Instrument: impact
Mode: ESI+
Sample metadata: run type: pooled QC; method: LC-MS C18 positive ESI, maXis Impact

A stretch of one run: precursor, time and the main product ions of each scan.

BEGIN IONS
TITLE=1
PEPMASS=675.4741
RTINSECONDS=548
673.773 311
673.430 435
621.413 394
611.368 233
563.373 591
549.364 272
542.330 258
535.339 282
527.339 244
520.321 412
505.340 447
491.310 229
484.295 256
481.267 256
447.294 705
419.267 236
390.250 238
389.256 349
377.219 242
371.241 225
361.223 288
331.207 292
313.199 242
233.182 360
221.145 240
186.133 300
177.116 363
175.136 940
166.093 349
157.124 349
133.090 705
117.095 999
115.081 457
99.085 528
89.066 622
87.050 388
END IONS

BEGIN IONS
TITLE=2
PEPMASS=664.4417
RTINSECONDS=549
664.441 999
661.417 75
653.406 52
637.410 57
621.419 43
579.374 52
563.366 83
551.334 46
549.373 47
505.335 100
476.303 56
463.295 47
447.288 69
433.279 52
425.269 51
419.265 58
405.249 47
391.226 62
371.243 56
363.205 50
233.179 62
221.139 43
177.116 70
175.137 111
144.082 57
133.090 124
117.095 111
115.082 57
99.085 73
89.067 82
87.049 93
81.037 76
END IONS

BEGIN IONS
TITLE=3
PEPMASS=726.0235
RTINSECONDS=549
723.805 92
723.481 210
723.143 227
722.808 314
680.470 105
679.461 302
622.418 87
621.422 247
564.382 145
563.376 346
506.340 176
505.336 501
487.326 109
448.297 108
447.295 638
429.283 109
390.261 88
389.256 409
371.244 145
331.212 268
313.200 161
291.222 193
233.178 496
186.129 403
176.141 147
175.138 825
157.126 265
157.108 164
137.111 130
133.092 138
117.096 999
115.080 155
108.091 227
99.086 191
89.066 93
87.051 204
END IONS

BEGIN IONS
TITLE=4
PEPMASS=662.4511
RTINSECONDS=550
660.447 239
660.196 265
660.096 214
659.947 435
659.766 326
659.696 625
659.440 535
622.418 264
621.423 235
563.377 474
551.344 169
549.357 243
506.344 175
505.339 401
491.319 162
447.289 467
437.239 260
433.262 225
389.255 368
375.238 206
363.205 174
331.207 227
313.199 191
233.180 374
188.109 206
177.115 183
175.139 455
166.095 268
157.126 277
144.082 314
133.091 382
117.095 999
115.080 301
99.083 199
89.066 249
87.051 187
END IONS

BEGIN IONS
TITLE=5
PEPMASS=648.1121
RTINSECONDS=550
645.432 296
645.090 492
609.379 291
563.371 372
521.335 287
505.330 455
477.300 309
449.280 282
447.292 602
435.252 298
419.262 296
409.266 286
405.251 484
389.247 417
331.208 309
255.161 334
233.179 412
177.118 437
175.137 618
157.128 347
133.090 793
117.096 999
115.079 414
99.085 457
89.066 401
87.049 329
END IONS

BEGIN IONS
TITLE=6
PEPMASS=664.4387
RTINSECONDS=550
664.440 999
661.753 34
661.453 31
621.418 50
607.394 42
579.368 36
578.374 31
563.371 76
553.324 66
549.351 46
520.330 31
505.333 138
495.282 30
491.308 34
477.303 33
469.290 31
463.278 37
462.283 42
447.292 109
437.232 55
433.274 48
393.213 36
389.250 78
375.240 40
313.202 50
233.178 46
175.138 100
166.095 39
157.127 37
157.107 36
144.084 39
133.091 62
117.096 137
99.087 61
89.064 54
87.048 48
END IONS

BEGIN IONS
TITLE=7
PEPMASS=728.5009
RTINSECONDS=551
728.500 999
680.466 17
679.459 49
622.420 16
621.419 61
609.379 9
564.383 14
563.375 57
507.326 8
506.337 26
505.335 80
448.293 19
447.292 65
445.277 10
390.256 15
389.253 78
371.242 13
331.214 37
313.201 31
291.221 12
255.160 19
233.177 31
215.151 12
197.117 9
186.128 35
177.115 9
175.137 65
157.126 25
157.109 23
133.090 19
117.096 107
115.081 28
99.086 17
89.065 11
87.050 26
81.038 15
END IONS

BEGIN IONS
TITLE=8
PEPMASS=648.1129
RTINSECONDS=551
645.431 223
645.084 309
644.753 167
625.371 182
623.399 163
621.419 345
567.332 199
563.376 296
549.360 192
505.335 557
491.318 199
449.279 183
447.295 420
410.249 200
393.208 190
389.253 397
313.201 228
233.177 300
177.117 208
175.138 555
133.090 478
118.101 168
117.096 999
115.080 441
99.086 409
87.050 326
END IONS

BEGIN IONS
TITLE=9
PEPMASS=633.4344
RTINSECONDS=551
631.904 635
631.411 347
630.416 571
621.420 338
565.361 274
563.376 543
521.338 370
505.347 349
477.295 315
463.290 417
453.293 287
449.274 315
447.296 526
419.258 366
409.264 272
405.244 295
389.255 362
371.245 265
361.225 267
347.198 357
333.186 289
233.176 287
177.119 329
175.137 668
157.126 389
144.082 300
133.091 571
117.096 999
115.082 378
103.045 289
89.065 603
87.051 764
END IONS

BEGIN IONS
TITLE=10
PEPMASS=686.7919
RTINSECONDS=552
685.210 745
684.964 999
684.725 458
684.448 816
684.127 221
683.946 604
683.774 298
683.445 834
681.443 252
679.448 283
664.440 375
664.107 264
620.410 316
521.331 233
505.337 223
504.333 308
496.333 246
461.290 471
447.292 468
445.281 225
424.268 275
417.271 210
409.257 289
389.251 377
367.221 210
351.234 246
233.179 296
175.137 828
157.128 398
133.094 585
117.095 822
115.081 604
103.044 373
99.086 314
89.066 468
87.049 239
END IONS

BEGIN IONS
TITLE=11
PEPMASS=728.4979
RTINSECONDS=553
728.499 999
681.455 16
680.462 18
679.459 48
622.420 15
621.421 55
564.380 18
563.378 56
506.340 20
505.334 79
448.294 13
447.292 90
429.285 12
425.265 12
389.251 99
387.236 13
371.243 17
331.213 34
313.201 22
255.161 13
233.177 46
215.148 13
186.128 45
177.118 32
175.136 56
166.095 13
157.125 31
157.110 33
144.081 13
133.090 19
117.096 90
115.081 21
99.085 27
89.065 13
87.050 20
81.036 14
END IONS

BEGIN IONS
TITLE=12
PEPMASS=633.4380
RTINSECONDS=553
631.906 478
631.403 246
630.422 387
630.084 475
621.418 320
592.382 272
563.375 448
507.315 298
506.334 285
505.336 999
491.324 283
467.301 267
465.272 267
447.295 747
409.268 267
391.234 264
389.252 679
349.189 304
331.209 246
313.205 304
233.180 436
175.138 815
157.126 456
144.082 369
133.091 599
117.095 915
115.079 547
108.090 319
89.063 285
87.050 539
END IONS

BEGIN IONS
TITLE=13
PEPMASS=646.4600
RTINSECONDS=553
644.757 359
644.414 943
644.085 617
643.425 192
643.388 234
625.376 309
621.419 361
567.341 342
563.377 483
549.364 190
506.342 203
505.335 699
469.292 233
448.298 195
447.293 584
411.246 279
393.214 388
389.254 594
331.211 292
233.178 265
186.127 202
177.115 194
175.136 645
157.125 254
144.082 210
133.091 380
117.096 999
115.080 293
99.085 241
89.066 198
87.049 237
END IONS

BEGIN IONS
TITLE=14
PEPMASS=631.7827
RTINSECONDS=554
630.076 469
629.742 486
629.409 399
629.049 268
623.421 299
621.413 638
581.360 332
563.379 536
534.340 317
523.306 309
505.333 556
496.332 267
448.303 450
447.296 999
433.275 371
429.285 368
418.260 332
409.268 307
405.248 307
389.250 665
349.184 327
331.216 296
313.199 281
233.176 551
177.118 325
175.138 688
133.089 474
117.098 850
99.086 275
89.064 265
87.050 355
END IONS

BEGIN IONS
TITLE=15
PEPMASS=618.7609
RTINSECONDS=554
615.747 360
615.405 670
593.387 284
563.375 425
549.351 288
538.333 302
505.337 633
491.320 277
477.299 293
454.281 304
449.274 304
447.295 912
433.278 371
425.263 525
421.248 447
419.268 391
405.246 297
389.255 583
313.205 286
233.178 407
177.115 585
175.138 825
157.127 548
144.081 407
133.091 773
117.095 999
115.082 331
99.085 505
89.065 617
87.048 279
END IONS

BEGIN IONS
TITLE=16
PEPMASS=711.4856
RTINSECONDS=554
709.471 225
708.799 358
708.465 384
708.131 397
695.450 240
683.411 209
667.420 213
651.428 225
639.394 212
623.398 227
621.423 209
579.372 232
535.341 252
505.333 189
477.302 312
461.298 249
447.285 257
437.237 217
433.275 200
405.249 195
393.207 203
371.241 195
349.183 308
333.191 194
233.177 523
177.115 346
175.137 769
166.095 202
157.125 368
144.082 198
133.090 999
117.096 804
115.081 454
99.086 330
89.064 387
87.050 204
END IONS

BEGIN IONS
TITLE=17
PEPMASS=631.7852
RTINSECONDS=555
630.082 342
629.742 720
629.403 468
621.410 358
581.347 242
564.380 200
563.375 595
534.330 185
525.351 173
523.312 266
506.343 274
505.330 700
467.309 175
448.297 334
447.290 780
429.284 213
389.249 870
371.241 266
349.184 312
331.214 307
313.200 282
233.177 305
186.125 200
175.137 709
157.128 230
133.089 467
117.095 999
115.080 262
108.091 188
99.085 383
89.065 255
87.050 206
END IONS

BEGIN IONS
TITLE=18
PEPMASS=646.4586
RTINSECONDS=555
644.754 535
644.418 934
644.086 999
643.719 102
643.389 119
625.375 120
621.420 174
620.414 133
567.343 119
564.381 113
563.374 219
527.333 121
525.351 117
505.336 230
447.294 254
438.291 158
411.253 109
393.209 158
389.251 178
331.213 139
324.186 103
313.197 154
233.175 146
175.138 208
157.126 109
133.092 113
117.096 289
99.085 127
87.050 100
END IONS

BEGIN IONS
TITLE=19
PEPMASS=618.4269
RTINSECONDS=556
615.409 310
595.366 400
564.380 213
563.372 499
537.324 212
506.343 217
505.335 999
483.805 237
483.307 282
448.296 241
447.292 813
429.290 216
425.265 243
421.238 373
390.260 231
389.254 872
371.243 263
363.199 440
331.209 364
313.204 267
305.157 256
233.180 389
186.127 221
177.118 252
175.137 657
157.126 261
157.108 248
133.090 297
117.097 806
115.081 326
99.087 267
89.067 228
87.050 316
END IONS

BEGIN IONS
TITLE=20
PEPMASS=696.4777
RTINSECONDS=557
696.469 999
694.122 277
693.790 470
693.452 715
693.120 358
681.442 374
679.465 315
653.406 333
625.385 318
623.398 319
609.377 298
593.391 407
535.343 263
521.327 308
505.320 266
493.301 322
463.294 283
449.276 294
447.298 379
446.287 261
440.271 266
435.256 300
391.236 335
233.179 534
177.116 400
175.136 992
166.097 319
157.126 348
151.089 284
133.090 636
117.096 931
99.087 492
89.065 606
87.051 571
END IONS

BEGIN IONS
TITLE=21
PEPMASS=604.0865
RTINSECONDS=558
601.413 200
601.152 173
563.378 773
551.345 288
545.371 166
519.331 192
506.337 188
505.339 419
493.298 259
491.306 194
447.295 871
435.254 241
433.277 273
432.268 187
390.261 264
389.251 912
377.218 392
371.242 235
331.213 256
319.174 407
313.203 216
233.182 167
177.117 298
175.138 719
133.091 325
117.096 999
115.081 231
89.064 335
END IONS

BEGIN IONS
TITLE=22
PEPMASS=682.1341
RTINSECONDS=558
680.446 299
679.459 823
679.118 418
678.771 356
651.429 345
623.390 360
621.419 423
565.355 291
563.372 416
519.341 279
507.314 293
505.332 350
493.298 522
477.311 339
475.305 294
463.289 507
405.245 478
403.247 413
391.235 381
389.248 470
367.221 288
233.179 747
177.115 421
175.138 928
166.096 279
157.127 704
144.082 458
133.091 679
117.097 999
115.080 668
99.086 579
89.064 492
87.049 606
END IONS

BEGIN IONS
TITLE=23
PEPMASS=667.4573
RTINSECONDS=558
665.113 288
664.767 326
664.442 942
664.102 574
646.432 227
637.416 224
621.415 274
609.382 263
593.387 388
565.365 234
507.316 350
505.334 309
477.306 274
476.291 339
463.283 472
447.288 431
419.265 336
405.248 275
389.252 306
347.208 311
319.174 229
233.178 451
177.118 537
175.138 960
157.128 424
133.091 843
117.097 673
115.082 346
108.092 292
99.087 342
89.065 337
87.050 999
END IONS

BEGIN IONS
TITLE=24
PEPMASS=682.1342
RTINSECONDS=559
679.455 590
679.117 359
667.420 364
665.445 340
651.432 260
611.357 232
595.370 207
579.370 242
563.372 305
505.330 286
491.311 226
477.311 267
463.292 208
447.292 504
432.272 227
419.259 224
410.257 202
389.252 277
313.206 200
233.178 401
177.117 342
175.138 814
157.127 417
144.083 211
133.091 435
117.096 999
115.081 573
108.090 225
99.086 643
89.065 375
87.050 306
END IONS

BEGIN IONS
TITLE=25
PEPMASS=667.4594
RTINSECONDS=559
664.772 259
664.435 459
664.099 229
653.401 195
651.427 262
637.414 243
609.386 202
595.361 219
593.390 200
565.358 245
563.377 213
521.331 262
505.330 287
477.308 369
447.296 292
419.262 246
405.246 248
389.255 282
377.218 246
347.206 243
233.181 290
177.115 367
175.137 706
157.130 350
144.081 255
133.090 502
117.096 999
115.081 462
99.086 374
89.066 431
87.048 506
END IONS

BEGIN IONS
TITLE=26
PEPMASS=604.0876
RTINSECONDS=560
601.405 191
601.159 178
600.716 207
563.382 323
551.351 289
506.338 189
505.341 660
493.295 321
461.286 186
448.298 226
447.293 625
445.282 158
435.258 216
429.286 220
403.253 237
390.258 155
389.255 999
377.217 408
371.245 155
331.211 156
319.174 245
313.202 472
261.131 286
233.179 301
186.129 208
175.136 494
157.127 211
157.110 287
151.093 184
133.089 147
117.097 702
99.086 274
89.067 151
87.052 147
END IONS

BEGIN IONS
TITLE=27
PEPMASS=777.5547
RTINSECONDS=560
737.502 274
723.490 339
679.462 295
665.445 360
621.420 273
607.403 385
563.381 340
549.363 340
547.370 211
525.351 184
505.337 516
496.837 189
496.330 191
491.324 358
489.326 211
467.313 357
460.307 232
447.296 598
438.291 257
433.278 602
431.281 224
409.276 189
389.252 494
375.240 272
233.179 535
186.129 357
179.123 192
175.137 851
157.127 667
157.108 183
133.090 201
117.096 999
115.080 311
108.091 282
99.086 453
87.050 319
END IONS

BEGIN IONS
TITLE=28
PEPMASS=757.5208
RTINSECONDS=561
757.521 999
738.506 32
737.503 57
680.463 27
679.462 73
622.424 29
621.420 90
619.407 17
564.383 26
563.378 94
506.341 28
505.335 108
467.312 19
448.300 23
447.296 96
429.284 20
389.251 82
380.250 18
371.241 23
331.213 34
313.202 35
244.171 17
233.178 55
215.150 24
186.129 56
177.116 19
175.138 108
157.127 45
157.108 48
133.090 18
117.096 143
115.081 28
108.092 17
99.086 42
87.050 17
81.037 22
END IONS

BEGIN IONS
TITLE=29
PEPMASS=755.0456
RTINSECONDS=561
751.825 127
738.501 122
737.502 322
698.462 112
680.469 130
679.464 338
622.425 161
621.420 549
564.376 165
563.377 589
506.335 215
505.338 580
503.319 154
448.298 172
447.296 631
390.254 114
389.253 578
371.239 123
331.210 183
313.199 194
291.219 156
255.162 138
233.178 510
215.149 194
186.128 344
177.117 152
175.137 999
157.127 519
157.109 169
137.110 121
133.091 254
117.096 992
115.080 257
108.091 127
99.086 235
87.050 151
END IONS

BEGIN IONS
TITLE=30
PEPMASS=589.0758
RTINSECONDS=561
587.549 465
585.723 270
565.361 276
564.378 247
563.389 287
561.366 161
507.317 253
505.338 500
505.295 214
497.312 252
468.308 255
449.270 321
448.299 215
447.294 667
410.764 162
410.260 180
391.236 277
390.258 214
389.256 869
371.250 303
331.211 359
313.197 321
233.179 174
177.115 190
175.138 288
133.092 232
117.096 999
89.067 253
87.047 202
END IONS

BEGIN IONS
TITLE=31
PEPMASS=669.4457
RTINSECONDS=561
669.445 999
666.425 48
637.411 39
621.415 73
579.372 38
563.373 77
556.355 68
506.346 37
505.330 83
498.310 44
491.314 46
469.291 40
463.290 46
447.294 108
435.262 39
393.214 65
389.253 80
375.235 38
313.203 45
233.178 49
177.115 74
175.136 85
157.126 73
144.082 39
133.090 99
117.096 143
115.079 74
99.087 62
89.065 74
87.050 107
END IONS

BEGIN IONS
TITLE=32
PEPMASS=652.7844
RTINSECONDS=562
650.433 276
650.090 289
649.761 365
649.693 240
649.439 560
649.196 422
637.418 285
593.385 304
565.362 262
563.379 336
505.338 361
477.303 237
447.297 466
435.256 246
433.266 270
419.272 273
405.245 265
391.236 348
389.246 362
313.204 259
233.179 343
177.116 320
175.138 979
157.127 525
133.091 657
117.097 999
115.081 263
99.085 583
89.066 276
87.049 378
END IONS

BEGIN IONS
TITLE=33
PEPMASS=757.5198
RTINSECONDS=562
757.521 999
738.507 25
737.505 47
680.465 21
679.462 63
622.422 24
621.420 70
564.379 29
563.377 74
506.337 20
505.335 96
496.330 19
467.309 21
448.296 25
447.294 105
438.291 14
429.285 16
409.270 21
389.253 78
371.240 24
331.211 31
313.202 23
255.159 15
244.169 17
233.179 44
186.128 43
175.137 70
157.125 40
157.108 40
133.091 17
117.096 102
115.080 20
108.091 14
99.086 35
87.050 20
81.037 17
END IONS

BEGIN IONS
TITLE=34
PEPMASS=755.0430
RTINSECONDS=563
751.822 123
738.503 116
737.502 328
680.462 130
679.460 387
622.423 198
621.415 455
564.378 177
563.377 516
506.336 176
505.338 583
503.326 101
496.326 114
448.298 174
447.295 654
438.292 86
390.256 100
389.253 503
371.241 121
331.209 197
313.200 234
291.217 119
244.170 125
233.178 441
215.149 122
186.129 340
175.137 650
157.126 273
157.109 293
133.090 162
117.096 999
115.081 190
108.091 148
99.086 271
87.050 173
81.038 77
END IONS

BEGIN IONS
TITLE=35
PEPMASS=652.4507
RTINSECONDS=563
650.096 375
649.760 837
649.437 740
649.198 593
649.087 345
648.948 592
637.423 436
621.417 400
607.399 350
563.376 927
551.336 424
549.361 343
535.341 468
505.335 784
477.303 373
449.278 431
448.301 450
447.295 999
419.265 477
405.249 340
389.253 804
375.241 356
371.242 434
349.184 436
331.213 343
233.179 592
177.117 541
175.138 794
157.126 613
133.090 967
117.096 931
115.080 582
99.086 411
89.066 393
87.049 366
END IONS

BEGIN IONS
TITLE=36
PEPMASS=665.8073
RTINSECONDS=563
664.105 665
663.766 904
663.433 999
639.763 127
625.375 172
621.416 270
585.379 158
567.340 147
563.374 404
556.856 107
509.297 127
506.340 162
505.334 367
491.319 144
469.290 172
451.252 138
447.295 361
440.267 117
433.279 140
411.249 120
393.213 291
389.250 298
371.241 152
331.209 151
233.178 286
186.128 112
177.118 205
175.137 330
157.128 243
133.091 278
117.096 355
89.066 140
87.050 269
END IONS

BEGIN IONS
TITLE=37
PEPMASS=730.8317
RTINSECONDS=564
728.997 414
728.504 699
728.151 324
727.810 486
727.484 699
727.135 362
725.473 217
711.454 263
709.474 217
697.428 222
681.444 254
639.393 305
637.414 236
595.375 230
579.373 232
565.362 231
551.344 217
505.330 270
396.246 276
377.215 237
349.186 319
233.178 570
188.109 246
177.116 287
175.137 791
173.105 215
157.126 492
151.090 215
144.081 322
133.090 513
117.096 999
115.080 591
108.092 245
99.086 727
89.066 357
87.050 458
END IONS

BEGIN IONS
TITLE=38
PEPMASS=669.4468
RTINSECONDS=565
669.445 999
625.377 69
622.422 61
621.421 145
585.370 65
563.374 145
527.334 72
509.303 58
505.334 211
498.317 82
469.293 83
448.300 69
447.293 190
440.273 58
411.251 60
393.213 110
389.255 149
382.227 72
371.243 79
331.211 58
313.200 91
233.179 81
175.137 123
157.128 86
157.109 55
144.081 66
133.091 131
117.095 170
115.081 83
99.086 66
89.066 60
87.049 76
END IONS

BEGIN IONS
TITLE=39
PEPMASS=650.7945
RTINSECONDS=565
649.194 314
649.093 773
648.941 755
648.760 999
648.691 833
648.442 659
648.398 268
648.187 209
640.395 194
639.390 211
625.086 293
621.421 370
581.355 187
564.382 266
563.377 387
505.334 547
476.298 169
447.293 698
433.280 185
407.230 273
390.256 168
389.250 488
380.244 241
349.191 290
331.214 211
233.176 212
186.130 182
177.118 202
175.138 784
157.127 323
133.090 345
117.097 673
115.082 301
99.086 201
89.064 211
87.048 193
END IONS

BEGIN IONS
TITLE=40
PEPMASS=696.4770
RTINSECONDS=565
696.468 410
694.445 111
694.124 204
693.784 301
693.455 953
693.122 999
692.782 290
675.449 255
639.757 130
639.437 156
621.413 112
563.373 153
505.333 100
476.300 99
467.309 116
447.293 259
446.283 126
417.256 127
389.251 154
371.244 105
261.174 110
255.159 97
203.134 233
177.118 185
175.136 214
166.094 101
157.129 136
133.090 252
117.096 398
115.079 130
99.086 184
89.066 115
87.050 791
END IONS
